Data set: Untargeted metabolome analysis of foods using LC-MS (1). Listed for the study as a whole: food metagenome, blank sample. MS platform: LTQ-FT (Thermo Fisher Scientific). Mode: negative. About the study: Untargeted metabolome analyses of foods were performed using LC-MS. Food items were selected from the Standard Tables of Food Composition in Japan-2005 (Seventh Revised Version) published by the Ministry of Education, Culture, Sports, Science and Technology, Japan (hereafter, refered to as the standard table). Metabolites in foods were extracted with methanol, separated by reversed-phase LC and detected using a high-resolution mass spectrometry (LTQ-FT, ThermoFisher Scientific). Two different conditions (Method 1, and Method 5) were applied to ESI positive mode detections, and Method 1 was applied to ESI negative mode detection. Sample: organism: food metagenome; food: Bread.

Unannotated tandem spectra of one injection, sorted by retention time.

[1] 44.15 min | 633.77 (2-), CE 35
m/z          abundance
222.08       8
290.22       4
403.99       6
420.31       79
421.24       50
422.28       10
423.59       2
577.12       2
610.32       8
616.45       10
617.37       3
619.60       79
620.45       2
625.27       42
626.11       8
799.32       7
800.31       12
801.39       3
811.34       4
812.39       4
829.40       56
830.36       100
831.42       21
832.35       5
847.17       7
848.43       11
864.31       2
865.43       4

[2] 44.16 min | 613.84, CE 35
m/z          abundance
300.15       18
306.40       11
411.17       12
431.35       25
449.50       20
455.63       13
479.55       14
501.11       36
514.21       45
517.10       44
519.33       15
523.66       28
525.33       29
532.41       21
533.58       17
550.30       12
552.15       17
553.56       24
554.22       12
567.02       75
569.39       57
570.31       29
577.24       66
579.68       14
584.58       21
592.00       18
595.12       100
604.62       59

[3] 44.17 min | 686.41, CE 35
m/z          abundance
370.33       6
509.42       3
521.52       3
556.45       2
627.45       5
640.83       2
642.88       2
644.23       3
657.43       100
658.49       100
659.63       10
666.85       8
669.49       35
670.35       17
671.52       3

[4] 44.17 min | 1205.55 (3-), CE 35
m/z          abundance
895.81       9
905.65       8
1030.18      9
1050.05      10
1054.99      9
1057.68      12
1102.36      13
1113.56      8
1124.19      9
1138.21      11
1152.53      33
1157.02      24
1164.16      16
1165.31      11
1170.22      22
1175.62      16
1176.56      30
1179.14      26
1180.92      12
1185.13      100
1185.95      13
1187.23      31
1189.68      50
1190.54      65
1191.26      95
1291.21      8
1922.48      10
1993.98      9

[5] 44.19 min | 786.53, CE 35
m/z          abundance
279.32       3
281.36       4
415.59       3
417.41       12
418.34       2
419.21       12
420.49       3
437.33       2
699.42       77
700.45       100
734.26       5
757.56       2
765.25       3
769.22       8

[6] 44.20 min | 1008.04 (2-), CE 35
m/z          abundance
450.42       5
468.27       13
498.28       27
499.45       6
528.11       5
592.79       4
697.26       6
712.46       4
743.32       4
851.89       3
927.98       4
942.61       4
947.25       5
961.84       4
962.67       6
971.19       21
976.97       6
977.73       4
986.20       100
987.08       4
990.23       4
993.38       27
1395.54      4
1425.64      64
1426.64      38
1469.69      6
1990.22      4
1992.06      45

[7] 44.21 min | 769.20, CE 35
m/z          abundance
425.31       10
545.26       100
725.56       2
746.34       3
750.91       4

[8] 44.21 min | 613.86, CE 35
m/z          abundance
276.37       31
405.03       21
436.32       15
449.93       27
451.34       21
452.39       11
454.41       18
469.21       14
477.08       27
492.09       13
492.81       17
497.14       12
504.39       12
514.04       14
521.14       20
525.16       62
526.34       30
550.30       45
567.99       44
569.35       100
570.42       53
575.13       11
577.11       22
582.37       11
595.38       13
596.57       28
597.84       43
604.86       38

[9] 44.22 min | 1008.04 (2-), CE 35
m/z          abundance
450.25       5
468.39       8
498.32       29
712.54       6
767.61       4
834.49       5
869.08       3
918.13       6
926.58       8
935.02       3
940.48       3
962.25       6
963.33       15
964.36       3
967.73       5
971.11       13
978.20       5
983.76       5
985.99       87
986.91       8
993.02       41
993.82       3
1115.48      6
1153.61      4
1395.48      7
1425.59      100
1470.45      3
1610.34      9

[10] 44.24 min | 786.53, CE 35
m/z          abundance
281.28       6
283.43       3
415.28       5
417.40       11
419.24       9
699.50       100
763.92       5
764.77       3

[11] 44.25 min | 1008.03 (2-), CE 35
m/z          abundance
468.30       14
480.50       7
498.25       34
528.27       11
821.15       4
904.05       5
927.99       8
941.54       3
952.98       3
961.91       14
963.08       8
964.07       7
970.97       12
977.15       19
980.80       11
986.04       100
989.38       15
990.27       6
992.25       5
993.17       28
993.98       3
995.55       4
1395.59      10
1425.07      4
1425.70      92
1460.75      3
1968.92      31
1996.41      21

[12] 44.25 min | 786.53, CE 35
m/z          abundance
279.29       3
281.22       7
283.41       4
284.22       2
415.35       8
417.18       7
418.34       7
419.38       12
435.52       2
438.33       4
682.47       2
699.41       85
700.51       100
701.48       4
706.92       3
756.87       3
764.98       5
769.58       4
778.17       4

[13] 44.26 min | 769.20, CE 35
m/z          abundance
425.26       15
545.21       100
563.29       4

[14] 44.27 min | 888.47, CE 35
m/z          abundance
766.50       14
784.59       3
840.47       4
852.42       5
870.46       100

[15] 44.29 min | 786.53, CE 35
m/z          abundance
281.41       5
283.29       6
415.37       3
417.30       8
419.24       10
699.42       100
704.22       2
747.00       2
763.95       7

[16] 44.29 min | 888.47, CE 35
m/z          abundance
766.52       12
852.44       4
870.41       100

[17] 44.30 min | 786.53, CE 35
m/z          abundance
279.24       4
281.25       12
282.31       3
283.33       4
284.36       4
415.45       5
417.33       13
418.38       6
419.34       12
420.32       8
435.67       8
699.44       89
700.43       100
707.16       3
724.36       6
727.40       6
757.04       3
763.44       2
764.96       4
765.95       5
769.56       4

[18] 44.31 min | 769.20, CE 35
m/z          abundance
425.16       15
545.27       100
563.20       5
724.61       2
725.70       2
746.97       2

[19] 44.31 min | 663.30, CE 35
m/z          abundance
262.10       4
292.05       6
403.16       2
474.30       2
504.43       25
516.29       24
534.32       100
633.33       57
634.45       4
645.52       23
646.57       3

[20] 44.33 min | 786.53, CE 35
m/z          abundance
281.31       7
283.28       4
415.29       3
417.30       10
419.39       8
437.24       4
699.42       100
733.23       2
749.75       2
764.01       6
764.78       2

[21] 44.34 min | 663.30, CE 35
m/z          abundance
262.16       3
292.13       5
504.36       33
516.31       19
534.38       100
633.47       52
645.34       28

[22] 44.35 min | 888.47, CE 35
m/z          abundance
766.44       15
807.94       2
840.20       4
843.70       2
852.62       3
866.19       3
870.43       100
871.44       2

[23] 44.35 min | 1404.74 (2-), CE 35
m/z          abundance
734.53       2
826.33       2
952.79       2
975.36       4
988.66       2
1014.71      10
1023.44      4
1036.87      3
1255.17      2
1300.87      4
1351.20      12
1351.91      4
1353.35      2
1355.78      2
1360.48      21
1364.41      4
1373.05      23
1373.75      22
1382.43      100
1386.40      21
1387.45      4
1538.39      4
1583.71      3
1683.05      3
1717.47      3
1738.24      3
1951.02      3
1958.22      29

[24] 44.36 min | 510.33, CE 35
m/z          abundance
164.90       2
184.04       100
184.96       6
194.00       3
228.94       4
239.17       7
279.25       8
282.34       2
285.26       3
297.40       10
298.31       4
335.32       21
341.97       3
360.18       2
379.41       6
394.54       3
413.40       7
414.63       4
418.47       2
420.46       3
464.00       15
465.06       2
466.35       18
472.07       3
474.21       7
490.59       2
492.23       8
493.12       5

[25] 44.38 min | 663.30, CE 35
m/z          abundance
244.13       2
262.12       4
292.02       5
403.23       4
504.32       22
516.36       23
534.31       100
633.37       50
645.27       17

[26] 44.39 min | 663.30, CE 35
m/z          abundance
244.21       2
262.14       3
262.94       2
280.31       3
292.09       9
293.36       2
404.32       3
504.36       20
505.44       22
516.45       17
517.37       13
534.32       100
535.42       81
590.42       3
602.09       2
618.28       2
620.36       2
633.44       35
634.38       51
641.82       2
645.35       14
646.46       23
648.71       2

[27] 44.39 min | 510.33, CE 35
m/z          abundance
184.07       100
209.19       3
229.28       19
250.43       4
279.20       13
281.28       8
297.34       15
298.23       20
308.16       3
318.09       4
332.35       3
335.32       27
342.41       12
346.17       8
367.78       3
369.74       5
379.30       6
412.24       3
414.45       6
415.29       7
420.14       4
448.81       8
450.22       4
463.94       16
466.37       31
474.22       11
492.00       7
493.44       4

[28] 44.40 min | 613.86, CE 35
m/z          abundance
183.14       11
260.87       10
309.23       9
340.34       69
369.31       10
409.05       12
413.97       7
417.41       14
420.62       18
435.22       9
465.29       8
468.24       15
483.36       14
498.42       19
518.40       41
523.21       11
525.22       35
526.62       13
538.85       15
567.43       53
568.06       15
569.32       24
570.18       15
578.17       13
584.22       8
595.54       13
596.57       100
599.37       14

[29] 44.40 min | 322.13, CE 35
m/z          abundance
100.88       5
113.09       3
118.94       19
130.86       11
142.84       6
160.95       9
178.93       100
214.31       4
231.99       2
237.15       2
242.96       3
250.26       3
254.38       2
262.13       3
266.03       3
276.12       3
277.03       10
285.98       5
303.12       3
304.07       2
305.31       2

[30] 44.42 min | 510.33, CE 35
m/z          abundance
166.43       3
184.11       100
193.91       4
221.34       4
229.25       9
247.31       3
279.31       17
281.59       4
282.35       5
297.19       8
298.34       13
328.44       3
334.20       5
335.35       23
342.06       11
379.24       14
387.32       4
388.67       3
413.39       4
414.14       3
421.81       3
448.25       7
466.55       33
472.32       4
474.15       9
477.96       5
492.03       19
493.14       12

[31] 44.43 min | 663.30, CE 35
m/z          abundance
244.22       2
262.16       6
274.98       2
292.16       6
421.18       2
422.26       3
475.32       2
499.34       2
504.30       20
505.42       21
516.36       14
517.43       16
534.29       100
535.39       79
618.88       4
633.34       45
634.44       53
645.32       19
646.30       22

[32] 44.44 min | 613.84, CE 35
m/z          abundance
315.56       23
355.12       14
369.99       14
407.27       24
420.16       14
421.28       15
450.45       21
500.38       19
511.26       50
514.26       39
516.59       28
523.01       20
536.20       22
539.23       27
541.47       19
548.47       13
553.16       24
554.69       14
567.14       13
568.33       51
569.37       100
570.37       24
577.18       18
578.41       35
593.33       15
594.51       34
595.19       16
598.89       79

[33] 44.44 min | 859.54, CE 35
m/z          abundance
271.36       7
278.96       19
281.07       28
297.11       26
408.93       7
417.48       53
579.37       76
597.46       8
649.01       10
678.18       14
696.85       9
710.90       9
720.29       18
769.11       22
782.03       59
799.77       10
802.08       9
805.69       47
809.49       24
815.31       22
823.18       34
824.24       31
828.97       22
829.76       7
837.11       32
841.16       100
844.06       10
849.97       15

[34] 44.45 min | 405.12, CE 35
m/z          abundance
243.18       100
387.14       3

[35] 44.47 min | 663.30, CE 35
m/z          abundance
244.71       6
262.20       3
263.25       2
292.07       3
499.21       2
504.35       26
505.30       33
516.41       15
517.39       25
534.27       83
535.32       100
577.55       2
587.53       2
594.47       3
596.46       3
613.48       4
619.41       4
628.31       2
633.26       29
634.30       83
645.37       18
646.38       25

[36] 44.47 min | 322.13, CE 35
m/z          abundance
100.97       6
112.94       19
119.01       31
125.08       4
131.07       4
143.02       7
148.57       3
160.51       5
161.12       9
179.04       100
186.21       3
191.00       6
194.03       4
232.08       6
250.94       4
260.11       3
262.20       3
278.09       10
279.04       4
285.91       2
294.28       4
302.37       10
304.22       13

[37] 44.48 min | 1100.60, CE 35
m/z          abundance
925.52       2
969.42       3
994.54       7
1012.43      37
1038.58      19
1040.29      2
1056.49      100
1082.52      14

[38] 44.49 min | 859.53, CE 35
m/z          abundance
279.39       14
281.45       59
297.17       11
417.32       13
553.41       12
577.08       18
579.40       85
601.41       11
603.42       12
604.17       12
611.05       16
642.42       12
690.47       27
710.62       24
738.82       13
772.52       16
778.08       33
791.05       27
805.84       11
813.93       17
815.22       45
819.53       28
829.68       25
832.27       12
837.49       32
840.95       100
841.79       65
842.84       17

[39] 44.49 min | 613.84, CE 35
m/z          abundance
284.34       20
302.29       29
321.27       17
357.52       17
360.03       22
389.34       28
426.89       25
428.32       43
452.35       12
475.61       21
479.25       22
494.33       12
497.26       20
499.19       29
510.53       11
518.55       17
523.65       84
525.36       15
540.31       13
551.57       13
555.45       11
567.53       94
569.25       58
575.83       43
577.59       57
583.19       41
595.18       100
604.56       26

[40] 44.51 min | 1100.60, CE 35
m/z          abundance
925.51       5
969.42       5
994.78       3
1011.94      2
1012.61      27
1038.54      13
1056.48      100
1057.12      2
1069.85      3
1082.36      11

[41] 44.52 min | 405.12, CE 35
m/z          abundance
243.12       100
387.20       2

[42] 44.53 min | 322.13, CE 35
m/z          abundance
100.87       25
109.91       3
112.85       35
118.91       73
124.81       2
130.99       8
142.97       37
148.56       8
157.16       3
160.97       22
178.95       100
182.95       3
209.98       3
222.00       3
231.99       3
250.12       13
251.18       4
262.07       7
265.29       7
276.09       15
278.08       7
279.05       4
284.84       8
286.05       30
294.27       6
303.26       5
303.97       4
305.06       4

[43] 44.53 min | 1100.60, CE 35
m/z          abundance
882.21       3
926.53       3
970.51       6
995.55       6
1012.75      16
1013.59      32
1014.63      3
1038.47      12
1039.68      17
1056.63      82
1057.62      100
1079.29      6
1082.58      9
1083.48      15
1085.78      2

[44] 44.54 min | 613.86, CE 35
m/z          abundance
277.62       56
305.04       51
315.12       18
322.45       28
365.00       20
395.58       20
428.28       22
451.81       21
460.27       20
481.14       52
484.23       33
487.39       36
497.19       17
518.51       73
523.42       80
551.23       22
553.61       31
565.34       60
567.21       49
569.45       100
570.35       68
577.09       20
581.31       59
584.40       81
591.54       20
595.78       75
598.10       37
604.95       26

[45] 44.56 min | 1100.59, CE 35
m/z          abundance
925.49       6
994.53       6
1012.47      22
1014.78      5
1038.52      16
1056.61      100
1078.21      2
1082.50      11

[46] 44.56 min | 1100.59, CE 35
m/z          abundance
466.49       2
925.44       3
926.93       4
969.75       5
995.52       8
1012.44      23
1013.48      37
1038.53      7
1039.64      17
1056.50      99
1057.53      100
1059.46      3
1071.78      4
1079.28      4
1083.10      20
1083.82      11

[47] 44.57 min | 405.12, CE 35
m/z          abundance
243.11       100

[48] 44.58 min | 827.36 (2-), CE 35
m/z          abundance
623.58       18
647.12       16
652.76       15
667.46       27
668.59       14
669.37       23
681.31       24
682.39       14
687.33       30
707.97       16
716.85       100
717.51       66
722.97       54
732.19       39
749.39       21
764.62       10
766.42       28
767.43       13
782.59       15
788.69       10
804.05       12
805.48       38
809.39       26
810.28       10
812.38       95
813.03       46
818.67       15
888.42       23

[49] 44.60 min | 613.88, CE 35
m/z          abundance
191.12       19
210.57       44
279.16       9
298.26       18
328.99       12
360.89       12
363.50       14
424.40       9
425.22       24
428.31       87
487.23       9
497.49       24
510.22       13
519.48       30
523.34       21
524.36       43
542.06       17
553.80       47
567.59       33
577.24       73
581.28       16
583.63       50
591.85       44
592.48       53
595.15       100
596.20       32
604.21       36
605.41       9

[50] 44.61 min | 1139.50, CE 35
m/z          abundance
418.10       3
473.31       15
491.45       13
617.35       3
635.44       33
653.42       36
695.30       3
797.40       40
815.41       21
903.31       3
938.50       4
959.39       23
977.43       24
1008.41      3
1049.39      7
1079.49      2
1094.42      13
1095.42      7
1103.30      7
1104.11      2
1107.53      16
1108.36      3
1116.63      8
1117.34      3
1120.95      17
1121.63      100

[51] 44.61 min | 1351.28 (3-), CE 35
m/z          abundance
1113.17      7
1228.39      10
1237.05      6
1241.55      16
1243.08      100
1247.03      10
1251.22      14
1257.18      28
1261.14      21
1264.59      7
1266.83      21
1267.48      15
1275.19      12
1277.36      9
1279.29      16
1282.60      6
1285.05      42
1291.14      93
1297.10      94
1305.18      6
1309.10      21
1311.06      12
1314.13      6
1315.03      6
1321.08      26
1328.97      11
1333.15      12
1979.69      7
